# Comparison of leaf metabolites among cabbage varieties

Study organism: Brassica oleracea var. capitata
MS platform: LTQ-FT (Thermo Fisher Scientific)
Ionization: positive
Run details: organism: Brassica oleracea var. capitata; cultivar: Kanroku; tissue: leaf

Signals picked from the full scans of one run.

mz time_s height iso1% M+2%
1140.587 2760 8.6e3 - -
382.036 2760 6.0e3 - -
541.281 2762 4.3e4 - -
308.000 2762 3.6e4 - -
382.029 2762 2.8e4 - -
327.271 2762 2.1e4 - -
735.481 2762 8.3e3 - -
716.598 2762 6.8e3 - -
609.238 2764 1.2e4 - -
253.086 2764 1.2e4 - -
487.297 2764 1.2e4 - -
757.519 2764 8.3e3 - -
266.232 2766 2.3e4 - -
718.547 2766 1.4e4 - -
607.397 2766 1.1e4 - -
504.324 2766 1.0e4 - -
709.446 2766 8.7e3 - -
854.497 2766 8.0e3 - -
539.626 2768 1.6e4 - -
756.516 2769 1.6e4 - -
658.416 2771 2.2e4 - -
696.468 2771 1.2e4 - -
855.502 2771 1.1e4 - -
345.282 2773 1.6e4 - -
726.344 2773 1.1e4 - -
309.997 2775 2.7e4 - -
745.502 2775 8.3e3 - -
609.315 2775 5.0e3 - -
888.532 2776 1.5e4 - -
545.943 2776 8.7e3 - -
540.623 2776 8.0e3 - -
327.271 2778 2.8e4 - -
493.117 2778 2.1e4 - -
376.021 2778 1.8e4 - -
853.495 2778 1.7e4 - -
717.470 2778 1.4e4 - -
377.047 2778 9.9e3 - -
630.191 2780 1.1e4 - -
701.475 2780 8.6e3 - -
389.112 2780 8.1e3 - -
308.000 2782 2.7e4 - -
378.018 2782 1.1e4 - -
810.956 2782 8.3e3 - -
249.206 2783 1.3e4 - -
223.502 2783 1.2e4 - -
1119.768 2783 1.0e4 - -
540.927 2783 9.5e3 - -
1096.575 2783 8.5e3 - -
739.455 2783 8.2e3 - -
811.376 2785 1.4e4 - -
726.346 2785 1.2e4 - -
379.045 2785 1.1e4 - -
497.111 2785 7.2e3 - -
900.532 2787 1.2e4 - -
640.287 2787 9.9e3 - -
573.487 2787 9.3e3 - -
1101.617 2789 1.2e4 - -
397.383 2789 1.0e4 - -
540.593 2789 8.8e3 - -
556.172 2791 1.6e4 - -
1125.608 2791 1.0e4 - -
540.939 2791 9.9e3 - -
381.035 2793 3.9e4 - -
380.022 2793 2.9e4 - -
812.420 2793 1.2e4 - -
235.168 2793 8.0e3 - -
597.487 2794 1.2e4 - -
539.622 2794 1.1e4 - -
327.271 2796 2.3e4 - -
470.357 2796 1.7e4 - -
653.381 2796 1.1e4 - -
810.455 2796 8.7e3 - -
382.029 2798 2.8e4 - -
1495.794 2798 1.6e4 - -
818.914 2798 1.5e4 - -
308.000 2800 3.0e4 - -
376.021 2800 1.7e4 - -
758.560 2800 1.5e4 - -
756.539 2800 1.4e4 - -
741.526 2800 8.3e3 - -
612.289 2800 7.3e3 - -
376.051 2800 7.2e3 - -
811.401 2801 2.0e4 - -
539.627 2801 1.4e4 - -
836.538 2803 1.1e4 - -
554.156 2803 7.5e3 - -
1123.716 2805 3.2e4 - -
1119.652 2805 1.3e4 - -
309.997 2807 2.3e4 - -
1104.705 2807 1.1e4 - -
377.037 2809 2.0e4 - -
327.271 2809 2.0e4 - -
855.501 2809 1.0e4 - -
266.232 2811 2.4e4 - -
1102.769 2811 6.3e3 - -
378.018 2812 1.3e4 - -
284.295 2812 1.2e4 - -
811.902 2812 7.8e3 - -
1102.639 2812 6.3e3 - -
338.341 2814 9.7e3 - -
